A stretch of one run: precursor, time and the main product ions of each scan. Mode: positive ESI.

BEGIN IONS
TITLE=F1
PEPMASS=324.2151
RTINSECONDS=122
191.1781 999
324.2136 587
289.2529 545
149.0237 378
279.1670 181
205.0828 144
309.2219 101
279.0839 85
279.1538 57
62.0622 53
95.0884 50
113.0549 47
307.2668 45
135.1188 44
288.3513 43
149.1298 39
109.1027 37
307.1567 34
289.1512 33
289.2742 33
145.1001 31
229.2001 29
223.1128 29
123.1201 28
189.1589 26
105.0746 26
101.0605 26
304.1820 22
289.1716 22
307.2240 17
165.1288 16
137.0971 15
137.1335 15
121.1003 14
107.0865 13
END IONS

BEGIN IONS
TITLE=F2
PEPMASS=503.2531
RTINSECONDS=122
503.2536 999
447.1964 564
313.1191 370
227.0455 65
283.1079 64
369.1865 63
175.0156 56
257.0570 53
83.0502 39
171.1132 36
133.0655 27
486.3417 25
391.1417 23
229.0031 22
501.7465 22
END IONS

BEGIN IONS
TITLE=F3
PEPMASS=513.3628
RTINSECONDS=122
513.3634 999
457.1488 223
184.0727 66
495.3526 62
186.0773 53
185.0752 43
104.1091 23
187.0807 11
510.3510 8
105.1118 8
330.3027 7
393.1785 6
329.2962 6
493.3458 5
END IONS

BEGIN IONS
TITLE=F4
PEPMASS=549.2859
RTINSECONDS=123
532.2767 999
119.0855 221
184.0731 148
531.3621 103
398.2047 82
120.0882 81
490.2372 57
263.1277 52
412.1828 47
133.0646 47
264.1317 46
104.1073 42
489.2174 38
185.0756 38
397.2014 32
531.2728 21
377.0914 20
411.1779 17
59.0626 17
134.0684 16
307.1151 16
308.1243 15
433.1504 15
547.6234 11
236.1492 10
END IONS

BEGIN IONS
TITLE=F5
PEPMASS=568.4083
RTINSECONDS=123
510.3556 999
568.4081 135
184.0735 124
492.3455 71
104.1074 28
END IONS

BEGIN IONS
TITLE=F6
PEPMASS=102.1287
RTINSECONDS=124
60.0471 999
102.1283 744
60.0836 198
84.0822 24
58.0667 17
57.0719 17
74.0982 13
59.9091 11
END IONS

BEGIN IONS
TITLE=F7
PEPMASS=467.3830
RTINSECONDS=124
467.3899 999
59.0629 188
432.3639 140
450.3746 136
414.3446 84
423.1694 61
404.3545 48
133.0582 10
277.1794 10
END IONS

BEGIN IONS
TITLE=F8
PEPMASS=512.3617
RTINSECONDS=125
512.3611 999
184.0728 104
494.3480 67
185.0757 51
456.1381 50
186.0787 39
104.1080 26
455.1356 10
105.1102 9
329.2896 9
328.2950 7
124.9989 6
327.2042 6
510.7318 5
END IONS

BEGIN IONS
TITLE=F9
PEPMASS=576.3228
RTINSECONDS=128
576.3246 999
531.2736 276
88.1135 207
119.0860 99
397.1998 43
263.1270 41
133.0645 19
411.1779 18
307.1177 12
433.1582 10
235.1479 8
574.4934 8
243.1034 5
END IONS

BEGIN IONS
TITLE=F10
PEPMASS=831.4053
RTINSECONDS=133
553.2534 999
END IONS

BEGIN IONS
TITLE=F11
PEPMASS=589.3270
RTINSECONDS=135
589.3250 999
59.0635 318
587.4537 32
531.2735 28
119.0857 7
311.2548 6
END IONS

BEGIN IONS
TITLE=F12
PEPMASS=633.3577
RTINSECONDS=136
573.4160 999
633.3607 325
616.1764 176
355.2820 139
377.1971 110
573.3505 99
551.4348 98
295.1958 56
591.4237 41
531.2745 40
103.0876 34
377.1208 29
102.1289 26
631.4429 15
575.3805 15
592.4679 14
592.3851 14
END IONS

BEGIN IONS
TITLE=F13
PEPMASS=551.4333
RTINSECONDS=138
295.1927 999
184.0723 778
534.2853 481
185.0751 173
119.0859 83
120.0874 38
521.2598 34
135.0777 32
533.3842 31
309.1313 29
414.1899 29
238.1631 29
310.1335 26
237.1628 25
491.2742 24
400.2108 24
124.9993 23
439.1504 22
295.8343 22
533.3599 21
279.1291 20
133.0639 18
264.1348 17
134.0702 17
313.2137 17
263.1304 16
298.1334 15
491.2224 14
265.1358 14
END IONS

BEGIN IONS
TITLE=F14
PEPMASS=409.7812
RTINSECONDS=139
409.7861 999
323.2236 546
240.1019 428
184.0688 402
162.9453 183
392.2742 162
369.1977 157
352.1996 153
104.1047 146
150.0279 113
296.0735 106
282.1624 103
392.3022 81
149.0231 75
369.2237 59
57.0705 46
112.9860 43
338.2478 38
149.0363 37
END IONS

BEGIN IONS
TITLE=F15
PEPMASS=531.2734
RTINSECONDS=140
531.2745 999
119.0859 384
472.3097 205
397.2025 79
133.0641 74
411.1824 63
263.1276 58
307.1190 42
471.3093 34
235.1489 20
342.3071 19
428.2860 17
243.1024 16
104.1063 16
279.1237 14
275.2758 11
135.0806 11
348.3120 10
428.2701 10
341.3193 9
199.1120 8
161.0198 8
237.1660 8
131.0081 8
529.5824 7
427.2863 7
274.2823 7
111.0438 7
129.0557 7
261.1103 6
171.1169 6
91.0558 6
253.1564 6
105.1127 5
END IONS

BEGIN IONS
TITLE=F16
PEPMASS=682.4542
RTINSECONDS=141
554.3342 999
622.3388 929
682.4564 340
543.3469 116
562.3181 110
554.8369 92
104.1078 85
546.3542 62
605.1989 50
262.0844 40
506.2865 40
664.2593 36
524.7943 34
524.3744 33
635.2079 29
503.2506 27
487.2731 22
623.3395 21
203.0075 18
543.3804 16
162.9449 14
661.2266 14
543.8478 13
487.2860 12
552.5621 12
459.2197 12
524.3896 11
506.3594 11
459.2454 11
617.2162 10
END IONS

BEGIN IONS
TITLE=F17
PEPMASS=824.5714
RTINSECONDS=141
824.5752 999
546.3534 724
465.2367 157
487.2795 109
568.3361 88
END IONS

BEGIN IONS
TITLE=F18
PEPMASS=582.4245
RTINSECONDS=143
524.3704 999
582.4249 133
184.0735 110
506.3606 93
104.1077 26
522.7018 11
END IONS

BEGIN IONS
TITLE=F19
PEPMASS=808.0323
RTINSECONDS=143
546.3520 999
808.0341 284
487.2783 171
547.3552 75
488.2797 17
104.1076 15
END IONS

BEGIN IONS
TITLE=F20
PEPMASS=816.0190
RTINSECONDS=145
562.3277 999
546.3542 350
816.0203 264
487.2797 89
503.2470 76
563.3289 71
104.1080 37
547.3502 35
524.3624 17
END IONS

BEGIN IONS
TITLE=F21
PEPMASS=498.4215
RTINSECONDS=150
498.4252 999
285.1812 183
284.1788 172
481.4018 140
283.1754 93
133.0855 50
89.0606 39
134.0899 24
177.1118 19
178.1151 18
179.1171 13
372.9765 12
184.0719 12
90.0626 11
135.0923 11
438.2950 8
480.1814 8
197.1294 7
240.1549 7
241.1588 6
239.1513 6
480.3551 6
195.1222 6
480.3257 5
496.8506 5
185.0793 5
397.2900 5
END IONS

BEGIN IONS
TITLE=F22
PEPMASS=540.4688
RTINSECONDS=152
327.2019 999
523.4191 336
133.0855 215
89.0600 100
177.1125 99
239.1501 33
283.1780 31
221.1371 29
326.1751 19
END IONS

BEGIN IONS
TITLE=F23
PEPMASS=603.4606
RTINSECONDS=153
603.4669 999
321.2100 939
545.3375 24
339.2228 24
542.2208 20
101.1068 19
59.0617 18
543.2474 12
521.2121 12
462.2675 11
585.4167 10
END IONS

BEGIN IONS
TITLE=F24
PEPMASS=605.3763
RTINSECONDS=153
327.2268 999
301.1407 606
547.3533 81
323.2171 40
322.2128 37
544.2055 31
488.2873 30
321.2036 28
587.4949 23
301.2124 22
561.2288 20
END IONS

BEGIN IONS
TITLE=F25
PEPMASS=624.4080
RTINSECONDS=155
624.4122 999
59.0633 99
184.0700 74
562.3364 53
459.2124 40
562.3087 35
443.1361 35
504.3084 33
437.2069 31
607.4287 27
329.0139 20
295.1008 19
607.3679 18
520.2614 17
185.0703 15
104.1031 11
221.0783 11
207.0414 5
END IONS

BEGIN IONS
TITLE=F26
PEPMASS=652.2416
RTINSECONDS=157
635.2902 999
184.0721 836
185.0815 233
186.0765 114
644.3275 100
579.2146 76
637.2961 66
635.3771 53
650.3945 40
124.9973 29
END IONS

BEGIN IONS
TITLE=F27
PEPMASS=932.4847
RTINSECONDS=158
637.3057 999
654.3325 476
932.4871 130
581.2441 95
279.1603 17
END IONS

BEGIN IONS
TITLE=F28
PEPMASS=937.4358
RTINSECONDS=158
937.4415 999
659.2869 946
301.1417 412
637.3054 32
583.3909 22
638.3036 15
654.3317 14
584.3885 12
219.1707 12
END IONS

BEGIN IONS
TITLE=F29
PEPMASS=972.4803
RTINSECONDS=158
637.3036 999
654.3322 393
972.4818 340
638.3093 178
581.2410 120
655.3314 54
582.2438 21
525.1790 16
END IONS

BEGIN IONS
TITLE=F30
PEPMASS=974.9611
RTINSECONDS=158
637.3042 999
659.2857 675
974.9572 670
638.3032 204
654.3271 201
581.2360 139
660.2888 111
639.3135 51
655.3383 39
966.4428 32
656.3403 22
582.2402 21
966.9360 17
640.3103 17
657.3499 16
641.3162 11
END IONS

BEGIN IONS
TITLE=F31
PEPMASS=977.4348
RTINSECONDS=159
659.2846 999
977.4349 960
660.2891 127
638.3061 18
659.7873 17
639.3135 16
637.2900 10
END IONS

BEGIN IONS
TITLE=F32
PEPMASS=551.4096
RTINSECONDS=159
534.2814 999
184.0736 526
533.3741 239
104.1062 121
185.0739 115
119.0840 88
120.0889 83
533.4018 63
399.2131 58
398.1996 46
309.1239 38
121.0911 36
414.1831 34
134.0684 29
105.1107 27
125.0011 27
135.0779 27
END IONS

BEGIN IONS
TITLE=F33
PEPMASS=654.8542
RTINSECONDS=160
638.3102 999
637.3060 752
581.2437 422
582.2473 310
525.1814 136
526.1838 83
393.0877 46
337.0248 46
469.1180 28
394.0903 17
470.1219 14
639.3192 10
END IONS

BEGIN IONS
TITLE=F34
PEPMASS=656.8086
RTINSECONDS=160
639.3127 999
637.3066 946
640.3167 453
583.2473 388
656.8085 332
581.2418 305
654.3289 185
584.2546 114
582.2438 102
527.1862 81
638.3063 81
525.1781 59
526.1843 39
648.2939 35
393.0835 29
616.1787 25
337.0250 21
528.1844 21
338.0257 14
395.0910 14
471.1238 14
394.0884 13
470.1250 12
339.0279 12
469.1190 11
END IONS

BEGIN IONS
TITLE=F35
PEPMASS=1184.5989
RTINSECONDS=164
531.2736 999
1184.5990 498
637.3052 143
548.3014 110
654.3322 71
397.2001 55
411.1799 27
119.0856 20
307.1182 17
263.1276 12
END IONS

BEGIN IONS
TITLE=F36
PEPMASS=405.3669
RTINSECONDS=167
405.3661 999
59.0635 255
323.2249 53
301.1508 41
388.1913 39
346.0131 35
387.3184 31
370.3143 26
387.3362 23
388.3166 13
301.1325 13
361.0012 13
347.2130 13
88.1153 10
388.2373 10
387.2562 10
135.1114 10
364.1719 10
363.2379 10
296.2234 9
286.1517 9
266.9435 8
104.9938 7
97.0665 7
387.2854 7
238.9081 7
345.2276 6
103.0913 5
END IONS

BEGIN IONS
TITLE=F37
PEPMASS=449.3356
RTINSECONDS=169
449.3347 999
59.0626 478
171.1400 34
59.0855 9
233.2307 9
END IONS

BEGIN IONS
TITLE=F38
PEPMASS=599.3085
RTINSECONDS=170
599.3127 999
531.2762 875
69.0463 137
119.0861 126
397.2055 105
321.3141 72
303.2874 65
133.0669 52
263.1283 42
539.1855 35
301.1436 35
493.2147 34
540.3109 33
411.1741 30
219.1725 30
304.2929 28
372.2174 28
307.1236 27
320.3167 26
475.1938 25
537.1841 23
107.0694 22
555.2392 21
539.2747 20
411.1920 20
59.0640 19
371.2297 18
445.1732 18
321.1876 16
537.0590 15
177.1132 14
235.1502 12
149.0213 12
328.2043 12
457.1485 12
582.4841 11
END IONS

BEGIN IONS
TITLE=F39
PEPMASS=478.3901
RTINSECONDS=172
478.3882 999
88.1133 914
59.0623 69
461.2340 66
404.2120 61
460.2407 57
281.0483 51
167.9885 49
60.0631 47
460.1677 33
99.0804 15
END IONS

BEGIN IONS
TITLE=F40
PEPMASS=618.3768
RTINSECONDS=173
618.3718 999
88.1130 245
531.2714 69
560.3666 22
501.2923 18
559.1617 17
88.0768 12
119.0854 10
397.2005 9
263.1273 6
400.1837 5
END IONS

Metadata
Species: Mus musculus
Material: plasma
Time: 16 weeks of age
Treatment: control diet
Strain: C57BL/6
Study: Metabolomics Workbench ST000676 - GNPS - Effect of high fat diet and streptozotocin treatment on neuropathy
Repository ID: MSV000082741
